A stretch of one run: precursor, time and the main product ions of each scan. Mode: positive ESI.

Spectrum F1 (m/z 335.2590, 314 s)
333.2001 87
318.2316 35
318.1926 35
295.1907 33
295.0251 22
294.2350 30
291.2006 35
280.2277 25
277.0826 30
272.1424 36
270.1060 35
257.0763 41
247.1311 32
247.0863 25
235.1430 30
226.0791 40
223.1023 33
220.1807 38
219.2082 30
219.1758 30
217.1494 35
213.0465 30
210.0418 33
178.0961 33
177.1422 32
177.0919 32
166.0815 35
157.0996 38
150.0639 48
149.0578 100
145.0823 44
128.0608 35
122.1017 30
106.0341 49

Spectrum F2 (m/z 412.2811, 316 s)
410.2509 3
395.2108 2
377.1963 9
331.0783 2
310.2206 3
306.6762 3
274.1687 4
273.1695 10
258.1156 2
233.1048 2
226.0822 2
223.0253 2
202.1442 2
202.1127 2
201.1117 10
195.1037 7
183.0973 2
178.0953 18
177.0907 100
175.1131 2
161.0291 2
153.0908 2
151.1486 3
151.0763 2
149.0294 2
129.0551 4
123.0423 6
119.0837 11
117.0676 2
111.0490 2
107.0822 3
106.0363 4
105.0338 18
101.0606 5
99.0427 2
91.0542 3

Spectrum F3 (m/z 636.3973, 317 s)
599.3508 9
562.2835 11
561.2863 15
560.2710 41
559.2745 100
500.2683 10
499.2469 20
476.2233 8
449.2419 9
380.2151 12
379.2040 9
369.2074 8
337.1017 16
321.1980 8
321.1119 18
320.1938 16
319.1915 41
260.1707 17
259.1691 73
217.1606 10
200.1496 18
199.1470 53
177.0868 10
157.0973 18
146.1045 8
144.0937 9
143.0867 17
142.0748 9
133.0979 8
130.0702 15
129.0703 15
120.0932 9
107.0834 8
105.0711 11
95.0569 8
91.0549 14

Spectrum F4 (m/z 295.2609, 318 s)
293.2122 37
279.2293 8
278.2211 13
277.2173 100
260.2125 17
259.2080 20
249.2191 11
237.2179 10
195.1352 18
189.1159 13
177.1282 12
175.1477 12
175.1142 14
173.1334 10
171.0991 21
165.1289 14
161.1336 19
159.1167 11
157.0983 12
151.1130 18
149.1330 13
149.0974 11
147.1181 11
145.1010 8
135.1160 17
135.0802 9
133.1010 11
127.1042 10
125.0962 27
121.1007 10
121.0669 12
119.0831 20
109.0992 10
107.0879 11
105.0342 11
95.0856 8

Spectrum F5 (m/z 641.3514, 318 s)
639.3329 56
639.2930 34
638.3306 44
581.2706 39
561.2725 34
548.2704 39
503.2684 32
461.2047 46
455.2502 32
361.2127 34
337.1031 51
336.2269 49
335.2192 49
331.1886 46
325.1752 35
290.1635 37
277.2110 32
277.1743 34
211.1318 34
199.1463 44
195.0665 34
157.1008 100
149.0630 38
145.1016 38
143.0871 49
137.0958 34
135.1119 35
131.0858 54
130.0781 32
129.0663 34
128.0619 38
123.0351 45
113.1055 34
107.0867 46
106.0742 37
105.0671 35

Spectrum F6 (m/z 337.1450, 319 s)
335.2180 100
313.2009 7
303.2422 8
301.2097 6
278.2179 6
277.0784 6
263.0842 8
259.8081 6
256.0911 6
248.0510 6
229.0426 6
196.1203 6
193.1246 7
183.0981 8
181.1260 6
165.1322 6
163.0709 7
155.9007 7
153.0204 6
151.1133 6
139.1133 7
139.0044 6
130.9958 6
128.1171 6
115.0528 7

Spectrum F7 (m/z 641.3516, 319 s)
639.3569 55
591.4263 36
581.2444 62
536.1816 39
525.1797 35
503.8036 39
482.2209 36
473.6880 36
472.1746 35
399.2268 36
381.1184 36
366.1418 35
363.1158 38
344.1567 47
321.2431 35
309.1848 39
259.1723 47
235.1705 35
235.1004 35
211.0622 41
179.0607 38
173.0459 33
170.1211 36
161.0997 33
157.0947 33
151.0752 33
147.1180 39
147.0794 33
143.0868 36
142.9944 35
131.0860 56
129.0686 100
119.0855 39
118.0774 33
95.0851 35
91.0560 45

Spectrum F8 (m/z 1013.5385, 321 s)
1010.4701 77
1009.4616 49
893.3783 43
833.3421 42
773.3312 100
713.3113 77
697.3712 42
658.4449 40
653.2939 51
595.2742 45
594.2823 62
593.2595 46
489.2599 69
486.1894 38
429.1997 45
391.2273 71
332.2085 38
331.2035 60
273.1660 45
264.1658 38
255.0930 40
253.0963 42
251.1409 38
231.1156 54
218.0999 43
208.1244 42
205.1012 69
193.0981 52
155.0826 60
147.0794 43
142.0710 38
141.0666 55
131.0847 100
105.0688 38
101.0594 40
91.0542 57

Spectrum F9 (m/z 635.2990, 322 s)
633.4040 7
632.4014 5
560.2839 5
559.2656 7
499.2620 5
481.2173 6
479.2392 5
478.1864 6
477.6778 5
477.2411 5
477.2031 9
474.1557 6
471.7860 5
430.1641 5
419.0530 5
392.1316 6
361.1333 5
353.0964 5
337.1063 16
322.1141 31
321.2202 8
321.1113 100
320.1275 7
319.1943 10
295.0919 6
237.1445 6
219.1495 5
213.1192 5
211.0633 5
208.1301 5
199.1489 6
199.1167 5
171.1028 5
149.0580 6
128.9828 5
105.0354 9

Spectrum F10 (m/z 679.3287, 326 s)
677.3653 7
612.1550 3
565.3097 4
546.8974 4
508.1775 3
427.2120 3
417.1905 3
388.2469 3
369.2069 3
367.1347 5
366.1389 19
365.1349 100
363.2445 3
363.1422 3
362.9792 3
339.1226 5
338.1055 12
337.1039 57
336.0020 3
307.1950 6
260.0548 3
233.0955 3
227.0577 3
218.1203 3
213.1219 3
199.0127 3
198.0686 3
184.0679 3
179.0021 4
175.8584 3
161.0265 3
149.0705 3
147.1155 3
135.0847 3
106.0382 3
105.0703 3

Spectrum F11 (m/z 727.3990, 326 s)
725.2914 46
667.2972 36
646.3234 44
603.4151 37
570.4554 39
567.7801 34
488.2253 34
466.2523 36
434.0784 46
427.2213 63
419.3498 36
416.0663 100
412.2305 47
411.2430 49
358.2256 34
345.2012 50
317.2108 33
279.1604 36
260.1158 33
241.0056 31
226.1715 31
225.1612 59
198.1329 31
198.0154 37
197.1378 33
183.1185 61
169.0969 51
168.0946 31
163.1097 63
156.0912 60
149.0579 36
146.1067 36
143.0807 57
141.0697 61
129.0708 51
105.0690 33

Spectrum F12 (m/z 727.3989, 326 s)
725.3365 34
683.3488 32
647.3119 40
646.3143 48
505.0537 27
455.6826 24
434.0798 93
428.1454 29
427.2017 35
416.0653 58
413.2443 26
411.2397 100
405.2252 30
367.1789 33
340.0927 26
337.1015 33
295.2214 25
258.1505 27
225.1620 54
224.1549 28
196.1202 29
183.1187 33
177.1025 24
171.1195 35
169.1018 34
157.0988 37
155.0843 46
142.0748 35
141.0743 35
135.1147 25
129.0698 58
109.0610 24
107.0866 42
107.0505 46
95.0858 41
91.0567 27

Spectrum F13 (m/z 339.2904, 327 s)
337.2338 2
337.1050 100
337.0415 2
336.9320 1
327.1571 1
324.0715 1
311.1245 2
307.2020 1
302.6848 1
285.0849 1
279.1737 1
274.0777 1
273.2258 1
272.0144 1
259.1706 1
254.0934 1
223.1290 2
214.1711 1
207.1414 1
174.0621 1
167.2185 1
163.0718 2
163.0183 1
138.0963 1
127.0749 1
117.0727 1
105.0699 1
105.0333 1
100.9634 1

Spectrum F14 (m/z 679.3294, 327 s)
495.1118 3
488.0671 3
486.2853 4
485.8382 4
434.1607 3
401.2552 3
371.0928 3
366.1390 26
365.2215 5
365.1354 100
364.7125 3
361.2333 3
354.1729 3
339.2505 3
339.1052 5
338.1096 15
337.1046 62
315.2273 3
307.1497 4
305.1806 3
275.0859 3
255.0970 3
253.1372 3
243.1060 5
227.1296 3
215.1470 3
181.0964 3
175.1103 3
171.0767 3
169.0800 3
163.1478 3
153.1301 4
106.0382 3
105.0679 3
105.0333 4
95.0471 3

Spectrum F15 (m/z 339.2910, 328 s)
337.2789 2
337.2376 3
337.1055 100
337.0513 1
337.0072 2
336.3922 2
322.3023 2
317.1862 1
313.3627 2
304.7466 2
302.6884 2
297.0692 2
294.0099 2
287.0692 2
283.1211 2
283.0174 1
281.0107 2
259.0907 2
243.0627 2
231.1175 2
218.0000 2
207.1301 2
185.1269 1
179.0075 2
169.0697 2
167.0412 2
163.0742 3
161.1325 2
149.0317 2
141.9596 2
126.9876 1
123.0461 2
105.0333 3

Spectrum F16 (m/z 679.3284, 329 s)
679.3338 4
677.3118 5
676.4123 4
667.0540 4
663.3156 4
659.7358 4
648.4115 4
575.6245 4
558.2127 4
529.7049 4
509.6219 4
473.2838 4
419.2766 4
402.1400 4
398.2897 4
366.1382 31
365.1370 100
364.9518 4
344.1581 5
339.1086 6
338.1095 23
337.1694 4
337.1054 67
336.2172 4
284.1122 4
283.1913 4
258.1761 5
253.1467 4
240.1329 4
235.1339 4
220.2132 4
163.0767 4
157.1071 4
143.0800 4
143.0015 4
123.0836 4

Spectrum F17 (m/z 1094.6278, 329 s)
1039.4346 35
1017.4545 71
1017.4443 40
979.4125 29
958.4373 37
957.4224 35
919.3891 61
859.3676 100
799.3614 44
739.3362 42
679.3050 51
619.2879 40
537.2831 33
534.3093 31
477.2734 36
422.2458 28
417.2387 36
357.2242 45
303.1736 49
287.1837 43
259.1492 41
258.1391 40
234.1403 43
233.1342 37
232.1199 40
226.1270 28
220.1247 40
219.1155 60
195.1118 39
177.0907 28
169.0997 42
159.0821 31
141.0679 28
134.0699 28
131.0845 40
117.0676 44

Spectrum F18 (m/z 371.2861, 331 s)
366.1683 21
361.6509 19
339.6932 19
331.1252 24
313.1234 24
291.1361 19
288.1111 19
255.1532 19
251.9650 19
249.1324 21
239.1756 22
231.1326 18
229.1900 21
227.1302 47
203.1829 21
190.1189 19
189.8723 27
189.1134 30
189.0649 27
172.1017 26
171.1012 100
165.9969 19
163.0758 19
153.0907 32
144.0901 20
143.1180 24
140.1131 22
135.0801 19
132.1201 22
127.1109 64
125.0953 40
125.0057 20
109.1026 18
97.1016 21
95.0859 25
91.0522 23

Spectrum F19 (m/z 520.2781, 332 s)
518.3045 6
518.2224 6
515.2528 5
504.1786 5
503.1801 5
499.1375 5
420.2177 5
360.2592 6
359.1711 5
338.1343 16
337.1285 12
334.8333 7
329.6543 5
308.0985 5
294.1056 7
293.2264 5
293.1041 49
286.2007 7
275.0927 6
233.0816 8
229.1208 5
227.1730 5
200.1111 7
193.0863 23
184.0734 9
183.1197 5
175.0421 5
163.0753 14
160.9812 5
150.0625 21
149.0603 100
133.0863 5
119.0799 6
117.0900 5
109.1068 6
105.0338 44

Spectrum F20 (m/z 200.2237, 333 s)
191.0522 51
183.1411 44
178.0962 47
178.0564 67
177.9901 44
176.0088 44
173.0458 56
169.1034 51
168.9741 49
158.1030 74
158.0081 47
151.1070 56
151.0361 44
143.0728 54
140.0472 49
136.9538 54
116.1066 100
111.0824 47
106.9904 65
102.0893 56
100.0823 65

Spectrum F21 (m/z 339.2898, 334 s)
337.2353 15
337.1046 100
335.7762 2
317.1797 2
307.2126 3
305.0973 2
299.1633 2
293.0417 2
281.1528 2
259.2123 3
255.1024 3
227.1836 3
226.1001 3
207.1358 2
191.1429 3
169.1240 2
163.0758 7
163.0107 3
140.9947 3
136.1197 3
123.0880 3
105.0328 4

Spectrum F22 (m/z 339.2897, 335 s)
337.2257 6
337.1046 100
337.0197 3
336.2245 2
317.2039 3
317.1770 3
299.3044 3
299.1602 3
289.2326 3
271.1495 3
258.2529 3
243.1681 3
239.1264 3
217.1612 3
217.1055 3
213.1162 2
211.0314 3
183.1384 3
167.1029 3
163.0717 3
138.0683 3
119.0896 3
107.0809 3

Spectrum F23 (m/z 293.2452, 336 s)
276.1965 20
275.2052 42
267.9862 24
261.0435 25
259.2077 22
257.2059 21
247.1937 28
237.0066 23
233.1837 21
224.1401 20
223.1310 100
186.0669 24
185.1269 20
179.1142 24
170.9936 22
169.0853 25
165.0939 21
163.1113 38
161.1300 24
161.0190 23
155.1048 24
155.0826 20
151.1128 27
149.0963 48
149.0221 20
148.0455 27
133.1047 27
128.0631 25
125.1014 21
120.0605 27
119.0843 40
117.0706 20
107.0521 28
105.0680 22
105.0357 20
93.0687 25

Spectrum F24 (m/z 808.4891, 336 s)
805.4069 13
763.2833 11
762.3184 10
732.3486 37
731.3430 100
671.3228 15
513.2515 13
492.2635 15
491.2686 25
433.2376 13
432.2440 12
431.2434 49
393.2505 10
372.2226 37
371.2197 20
337.1025 16
311.1972 20
251.1783 16
231.0480 10
209.1307 25
181.0998 17
168.0914 10
167.0846 9
166.0811 15
159.1180 10
156.0959 16
145.0976 10
143.1109 9
133.0972 9
123.0814 12
121.0669 11
119.0844 14
107.0521 9
101.0234 11
93.0687 10
82.9789 10

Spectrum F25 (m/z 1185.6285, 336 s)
1183.5139 35
1182.5444 38
1126.5153 48
1126.4535 39
1125.4615 100
1068.4579 30
1066.4731 36
1065.4506 68
1006.4286 38
1005.4238 67
949.4648 29
947.4006 33
946.4044 47
945.4066 90
886.3866 52
885.3818 49
826.3811 36
825.3569 69
766.3494 44
765.3426 86
623.3303 29
564.3065 31
563.3027 48
503.2809 50
385.2260 31
383.2293 37
307.1638 28
300.1742 28
255.1152 49
237.1628 36
232.1214 35
219.1112 32
195.1202 29
157.0972 34
117.0706 27
107.0920 29

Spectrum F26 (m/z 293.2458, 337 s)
291.1260 15
283.1613 15
277.1808 25
275.2005 80
253.0835 16
248.2076 22
247.2075 33
241.1940 28
239.1762 18
231.1810 14
223.1334 18
200.1420 14
197.1156 14
187.1506 14
179.1474 30
179.1033 25
177.1306 37
175.1210 13
163.1123 22
163.0742 15
161.0980 16
159.1181 14
151.1116 100
149.1341 24
149.0585 13
133.1001 23
130.0780 13
123.1178 13
115.0458 14
109.1006 25
108.0572 18
107.0912 13
106.0792 15
97.0660 14
95.0892 13
91.0542 13

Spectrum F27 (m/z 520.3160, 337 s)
507.9895 8
504.2305 9
483.7809 8
446.1620 8
385.1465 9
352.6667 8
350.2326 8
323.1668 12
308.0775 8
307.1464 10
293.2094 8
292.2025 8
283.1546 9
280.1414 9
278.2179 8
273.1537 9
269.1364 10
261.1656 8
245.9355 8
227.1208 8
222.1232 9
221.1163 18
208.0755 7
202.1328 11
187.1098 8
164.0780 18
163.0757 100
149.0245 23
147.1141 10
131.0862 8
123.1145 8
118.1012 7
117.0893 49
105.0700 7
105.0331 46
91.0542 8

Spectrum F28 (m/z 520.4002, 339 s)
518.1860 7
517.3183 8
503.3163 9
503.2757 12
502.3348 7
493.5515 7
427.1723 6
426.0500 6
406.7706 6
370.1420 13
369.1316 14
364.0940 8
342.1641 6
334.3932 7
312.1286 8
266.1118 9
265.1092 17
254.9850 7
252.1478 8
222.1383 12
221.1180 21
220.1572 6
208.0956 6
184.0731 22
183.1218 7
164.0785 11
163.0752 100
159.1122 6
149.0245 8
125.0008 15
122.0358 7
117.0913 47
105.0337 29
104.1094 18
99.0447 7
97.0542 7

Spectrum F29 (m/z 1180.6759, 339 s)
1126.4828 33
1125.4807 46
1104.5063 32
1103.4963 44
1066.4529 48
1065.4464 93
1006.4298 94
1005.4227 100
946.4078 58
945.3965 76
885.3856 33
826.3735 37
825.3610 50
781.3812 35
766.3287 48
765.3466 51
743.3716 36
705.3293 37
563.2953 36
503.2736 38
443.2596 68
365.2056 52
343.1994 51
325.1876 50
317.1771 36
294.1639 32
258.1443 44
256.1229 32
243.1154 40
235.1065 36
209.1331 45
205.0985 42
171.1132 50
131.0840 54
129.0719 45
104.1072 35

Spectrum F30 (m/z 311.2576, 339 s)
309.1312 10
295.2212 8
294.2143 31
293.2520 9
293.2086 100
277.2139 5
275.1972 8
274.1964 5
263.0938 6
258.1922 5
254.0175 5
247.2086 8
247.0686 6
243.0565 5
211.1295 18
197.0417 5
195.1275 5
193.1311 6
191.1842 6
190.1683 6
183.0309 7
179.1086 6
179.0049 7
167.0618 5
155.1098 5
151.1143 5
150.1017 6
149.0556 9
141.1317 10
135.0779 5
125.0925 5
121.0616 5
109.0736 5
107.0855 6
97.0993 5
91.0560 6

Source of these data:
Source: Homo sapiens
Acquired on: maXis
Preparation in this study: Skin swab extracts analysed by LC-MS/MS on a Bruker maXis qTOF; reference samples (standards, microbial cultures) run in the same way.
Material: skin swab
Study: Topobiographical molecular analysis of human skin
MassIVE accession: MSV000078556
